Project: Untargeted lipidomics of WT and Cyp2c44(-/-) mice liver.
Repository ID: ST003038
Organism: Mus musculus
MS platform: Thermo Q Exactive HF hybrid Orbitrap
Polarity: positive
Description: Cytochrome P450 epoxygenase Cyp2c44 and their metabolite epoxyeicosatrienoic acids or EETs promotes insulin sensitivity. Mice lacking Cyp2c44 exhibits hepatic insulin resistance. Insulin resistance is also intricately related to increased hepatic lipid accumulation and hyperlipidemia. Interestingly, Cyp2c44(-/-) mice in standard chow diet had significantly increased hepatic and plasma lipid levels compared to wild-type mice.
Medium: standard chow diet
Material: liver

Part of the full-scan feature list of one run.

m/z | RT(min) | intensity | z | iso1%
1558.1764 | 8.92 | 3.4e6 | 1 | 87
1584.1923 | 8.92 | 3.3e6 | 1 | 95
1567.1823 | 8.92 | 1.7e6 | 1 | 71
311.2578 | 8.92 | 1.4e6 | - | -
549.4870 | 8.92 | 9.0e5 | - | -
874.6696 | 8.94 | 8.0e6 | 1 | 60
789.5520 | 8.94 | 4.0e6 | - | -
742.6120 | 8.94 | 3.0e6 | 1 | 57
789.6894 | 8.94 | 2.5e6 | - | -
1490.1516 | 8.94 | 2.3e6 | - | -
1546.1765 | 8.94 | 1.7e6 | - | -
780.6315 | 8.94 | 1.6e6 | 1 | 69
1492.1522 | 8.94 | 1.5e6 | - | -
1520.1627 | 8.94 | 1.4e6 | 1 | 58
558.5094 | 8.94 | 1.3e6 | - | -
1183.0209 | 8.95 | 5.3e6 | 1 | 80
1407.1352 | 8.95 | 4.5e6 | 1 | 86
1209.0336 | 8.95 | 4.1e6 | 1 | 108
1381.1202 | 8.95 | 3.5e6 | 1 | 94
789.0259 | 8.95 | 2.9e6 | - | -
1524.1928 | 8.95 | 2.6e6 | 1 | 89
1516.1652 | 8.95 | 2.0e6 | 1 | 102
619.5296 | 8.96 | 9.1e6 | 1 | 47
728.5597 | 8.96 | 8.4e6 | 1 | 51
1255.0755 | 8.96 | 4.3e6 | 1 | 101
704.5576 | 8.96 | 2.4e6 | 1 | 47
610.8192 | 8.96 | 2.3e6 | - | -
1355.1022 | 8.96 | 1.2e6 | 1 | 99
203.6600 | 8.96 | 1.2e6 | - | -
610.2749 | 8.96 | 1.0e6 | - | -
637.8624 | 8.96 | 9.6e5 | - | -
593.5136 | 8.98 | 6.4e6 | 1 | 50
817.6801 | 8.98 | 2.3e6 | 1 | 39
263.2366 | 8.98 | 2.3e6 | - | -
1573.2601 | 8.98 | 1.6e6 | 1 | 97
203.6540 | 8.98 | 1.5e6 | - | -
615.4969 | 8.98 | 1.3e6 | - | -
202.9190 | 8.98 | 1.1e6 | - | -
730.5757 | 8.99 | 7.5e6 | 1 | 51
830.6070 | 8.99 | 4.9e6 | 1 | 69
734.6068 | 8.99 | 4.8e6 | 1 | 47
538.5185 | 8.99 | 4.4e6 | 1 | 36
676.5293 | 8.99 | 3.0e6 | 1 | 51
1206.7926 | 8.99 | 1.7e6 | 1 | 69
202.9131 | 8.99 | 1.2e6 | - | -
766.5746 | 8.99 | 9.9e5 | - | -
564.5350 | 8.99 | 9.3e5 | - | -
1150.9941 | 9.01 | 3.0e6 | 1 | 83
747.6367 | 9.01 | 2.2e6 | - | -
1534.1669 | 9.01 | 1.4e6 | - | -
1177.0104 | 9.01 | 1.4e6 | 1 | 88
1557.2289 | 9.01 | 1.4e6 | 1 | 95
674.5728 | 9.01 | 1.3e6 | 1 | 68
1505.1984 | 9.02 | 4.4e6 | 1 | 97
1531.2123 | 9.02 | 3.4e6 | 1 | 100
670.5786 | 9.02 | 3.0e6 | 1 | 51
1501.9425 | 9.02 | 2.0e6 | 1 | 71
916.6802 | 9.02 | 1.6e6 | 1 | 69
852.6468 | 9.02 | 1.5e6 | 1 | 69
1484.9147 | 9.02 | 1.4e6 | 1 | 68
1563.2152 | 9.02 | 1.1e6 | - | -
1287.0215 | 9.02 | 1.1e6 | - | -
720.5551 | 9.03 | 9.5e6 | 1 | 48
822.6380 | 9.03 | 9.5e6 | 1 | 57
618.5824 | 9.03 | 8.4e6 | 1 | 41
648.5566 | 9.03 | 7.6e6 | 1 | 43
876.6853 | 9.03 | 3.6e6 | 1 | 48
832.6211 | 9.03 | 2.3e6 | 1 | 58
1180.8720 | 9.03 | 2.0e6 | 1 | 88
720.7237 | 9.03 | 1.9e6 | 1 | 44
758.2240 | 9.03 | 1.6e6 | - | -
1518.1439 | 9.03 | 1.5e6 | 1 | 75
759.2283 | 9.03 | 1.3e6 | - | -
700.5620 | 9.03 | 1.2e6 | - | -
1552.1592 | 9.03 | 1.2e6 | - | -
1565.2274 | 9.03 | 1.1e6 | - | -
738.7334 | 9.03 | 1.0e6 | 1 | 46
1265.8424 | 9.03 | 1.0e6 | 1 | 94
890.6643 | 9.04 | 8.6e6 | 1 | 58
644.5978 | 9.04 | 6.4e6 | 1 | 46
764.6415 | 9.04 | 3.1e6 | 1 | 44
1062.7826 | 9.04 | 2.3e6 | 1 | 62
574.5550 | 9.04 | 2.2e6 | - | -
669.5464 | 9.04 | 1.6e6 | - | -
257.2262 | 9.04 | 1.6e6 | - | -
854.6606 | 9.04 | 1.5e6 | 1 | 48
716.5590 | 9.04 | 1.0e6 | - | -
555.4769 | 9.05 | 6.2e6 | 1 | 41
756.6348 | 9.05 | 5.9e6 | 1 | 50
811.6060 | 9.05 | 3.9e6 | - | -
734.7396 | 9.05 | 3.9e6 | 1 | 47
537.4657 | 9.05 | 2.9e6 | 1 | 42
794.6443 | 9.05 | 2.5e6 | 1 | 46
1046.7872 | 9.05 | 2.5e6 | 1 | 67
782.6518 | 9.05 | 1.8e6 | 1 | 46
976.7599 | 9.05 | 1.4e6 | 1 | 74
927.7484 | 9.05 | 1.3e6 | - | -
968.7534 | 9.05 | 1.2e6 | - | -
318.1908 | 9.05 | 1.1e6 | - | -
858.6821 | 9.05 | 1.0e6 | 1 | 53
1256.9010 | 9.05 | 9.3e5 | 1 | 89
696.5778 | 9.07 | 5.6e6 | 1 | 54
798.5991 | 9.07 | 4.5e6 | - | -
722.5937 | 9.07 | 2.2e6 | 1 | 46
618.5463 | 9.07 | 2.2e6 | 1 | 37
944.7558 | 9.07 | 2.1e6 | 1 | 60
950.7441 | 9.07 | 1.5e6 | 1 | 54
900.7324 | 9.07 | 1.1e6 | 1 | 74
299.2578 | 9.07 | 1.0e6 | - | -
918.7405 | 9.07 | 9.0e5 | 1 | 67
746.6070 | 9.08 | 7.2e6 | 1 | 47
584.5028 | 9.08 | 3.0e6 | 1 | 38
808.6668 | 9.08 | 2.5e6 | 1 | 69
834.6786 | 9.08 | 2.0e6 | 1 | 71
736.6116 | 9.08 | 1.4e6 | - | -
584.5602 | 9.08 | 1.1e6 | - | -
200.1642 | 9.08 | 9.7e5 | - | -
1098.9414 | 9.09 | 8.8e6 | 1 | 73
892.6788 | 9.09 | 5.6e6 | 1 | 53
834.6008 | 9.09 | 4.6e6 | - | -
1208.9032 | 9.09 | 1.5e6 | 1 | 89
829.6882 | 9.09 | 1.4e6 | 1 | 66
828.6858 | 9.09 | 1.3e6 | - | -
369.3510 | 9.09 | 1.3e6 | - | -
300.9916 | 9.09 | 1.2e6 | - | -
417.3360 | 9.09 | 1.0e6 | - | -
1579.2514 | 9.09 | 9.8e5 | 1 | 128
710.5951 | 9.11 | 3.0e6 | 1 | 43
694.7070 | 9.11 | 2.3e6 | 1 | 50
1043.7798 | 9.11 | 2.2e6 | 1 | 82
848.6176 | 9.11 | 1.9e6 | - | -
645.6537 | 9.11 | 1.8e6 | - | -
672.5920 | 9.11 | 1.5e6 | - | -
809.6239 | 9.11 | 1.4e6 | - | -
1028.7720 | 9.11 | 9.3e5 | - | -
461.3619 | 9.11 | 9.2e5 | - | -
664.6968 | 9.12 | 9.6e6 | 1 | 51
646.5781 | 9.12 | 6.8e6 | 1 | 41
1203.0251 | 9.12 | 5.4e6 | 1 | 82
744.6268 | 9.12 | 4.6e6 | 1 | 64
803.6659 | 9.12 | 4.4e6 | 1 | 48
764.5235 | 9.12 | 4.2e6 | 1 | 48
972.7351 | 9.12 | 3.5e6 | 1 | 74
627.5367 | 9.12 | 2.2e6 | - | -
946.7690 | 9.12 | 1.2e6 | 1 | 71
300.9872 | 9.12 | 1.2e6 | - | -
910.7499 | 9.12 | 1.1e6 | 1 | 67
724.6104 | 9.12 | 1.1e6 | - | -
269.2262 | 9.13 | 9.2e6 | 1 | 19
904.7604 | 9.13 | 9.0e6 | 1 | 54
568.5658 | 9.13 | 8.0e6 | 1 | 39
868.6778 | 9.13 | 7.7e6 | 1 | 58
1307.1071 | 9.13 | 7.5e6 | 1 | 90
1283.1082 | 9.13 | 6.8e6 | 1 | 109
632.5992 | 9.13 | 5.6e6 | 1 | 48
606.5823 | 9.13 | 5.0e6 | 1 | 43
718.6127 | 9.13 | 3.7e6 | 1 | 53
202.2161 | 9.13 | 3.7e6 | 1 | 17
361.2734 | 9.13 | 3.5e6 | - | -
930.7783 | 9.13 | 3.3e6 | 1 | 76
952.7592 | 9.13 | 3.3e6 | 1 | 64
920.7558 | 9.13 | 3.2e6 | 1 | 43
770.6458 | 9.13 | 2.8e6 | 1 | 57
620.5618 | 9.13 | 2.5e6 | - | -
287.2366 | 9.13 | 2.2e6 | - | -
926.7459 | 9.13 | 2.2e6 | - | -
704.5568 | 9.13 | 2.1e6 | - | -
792.7819 | 9.13 | 2.0e6 | 1 | 68
738.6256 | 9.13 | 1.9e6 | 1 | 42
629.5527 | 9.13 | 1.8e6 | 1 | 47
978.7744 | 9.13 | 1.7e6 | 1 | 51
283.2055 | 9.13 | 1.6e6 | - | -
960.7612 | 9.13 | 1.6e6 | - | -
1030.7901 | 9.13 | 1.3e6 | 1 | 58
958.7497 | 9.13 | 1.3e6 | 1 | 70
878.7447 | 9.13 | 1.1e6 | - | -
694.5998 | 9.13 | 1.1e6 | - | -
876.7291 | 9.13 | 1.1e6 | - | -
934.7490 | 9.13 | 9.7e5 | - | -
683.5025 | 9.13 | 9.6e5 | - | -
204.1581 | 9.13 | 9.4e5 | - | -
778.7663 | 9.13 | 9.2e5 | - | -
1259.1050 | 9.15 | 7.7e6 | 1 | 71
732.5903 | 9.15 | 6.8e6 | 1 | 53
1257.0921 | 9.15 | 6.5e6 | 1 | 84
567.4766 | 9.15 | 4.6e6 | 1 | 37
756.5913 | 9.15 | 4.6e6 | 1 | 48
1179.0236 | 9.15 | 3.8e6 | 1 | 84
700.5893 | 9.15 | 3.6e6 | 1 | 57
946.7196 | 9.15 | 3.6e6 | - | -
301.2161 | 9.15 | 3.5e6 | - | -
902.7457 | 9.15 | 3.3e6 | - | -
928.7608 | 9.15 | 3.1e6 | 1 | 62
902.7013 | 9.15 | 2.5e6 | 1 | 54
549.4650 | 9.15 | 2.2e6 | - | -
551.5024 | 9.15 | 2.1e6 | - | -
562.5550 | 9.15 | 1.6e6 | - | -
874.6695 | 9.15 | 1.6e6 | - | -
639.5130 | 9.15 | 1.4e6 | - | -
1159.0008 | 9.15 | 1.4e6 | 1 | 79
